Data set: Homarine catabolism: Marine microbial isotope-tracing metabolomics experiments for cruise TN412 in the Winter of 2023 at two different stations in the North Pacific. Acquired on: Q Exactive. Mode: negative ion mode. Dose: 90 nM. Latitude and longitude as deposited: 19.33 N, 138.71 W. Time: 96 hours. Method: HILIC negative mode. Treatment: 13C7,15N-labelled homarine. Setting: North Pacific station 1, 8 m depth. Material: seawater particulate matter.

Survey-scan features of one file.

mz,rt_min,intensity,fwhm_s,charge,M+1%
132.056,16.84,7.9e4,5,-,-
165.019,16.84,3.8e4,11,-,-
254.920,16.84,3.3e4,10,-,-
150.067,16.84,2.6e4,9,-,-
120.056,16.86,5.6e4,7,-,-
105.045,16.86,4.6e4,10,-,-
136.051,16.86,4.6e4,8,-,-
122.035,16.86,4.3e4,17,-,-
114.935,16.86,2.8e4,9,-,-
87.019,16.87,3.2e4,9,-,-
76.990,16.87,2.7e4,8,-,-
172.957,16.87,2.6e4,16,-,-
227.058,16.91,2.5e4,5,-,-
264.900,16.92,5.0e4,73,-,-
112.998,16.92,4.7e4,25,-,-
219.175,16.92,4.1e4,34,-,-
82.960,16.92,4.0e4,7,-,-
283.629,16.92,3.9e4,8,-,-
235.121,16.92,3.3e4,15,-,-
123.938,16.92,2.5e4,6,-,-
98.966,16.94,4.7e4,21,-,-
212.132,16.94,4.6e4,120,-,-
92.024,16.95,6.7e4,40,-,-
226.887,16.95,2.7e4,9,-,-
211.278,16.97,3.5e4,56,-,-
111.019,16.97,2.6e4,11,-,-
137.035,16.97,2.4e4,9,-,-
214.081,17.00,1.5e5,27,-,-
92.050,17.00,1.2e5,140,-,-
210.059,17.00,1.0e5,17,-,-
86.024,17.02,5.5e4,49,-,-
95.024,17.02,5.3e4,23,-,-
82.040,17.02,3.6e4,23,-,-
74.990,17.02,3.0e4,19,-,-
61.017,17.03,1.3e5,13,-,-
123.983,17.03,2.1e4,8,-,-
141.001,17.05,8.7e4,17,-,-
158.993,17.05,4.4e4,11,-,-
228.070,17.08,3.5e4,25,-,-
195.906,17.09,3.5e4,44,-,-
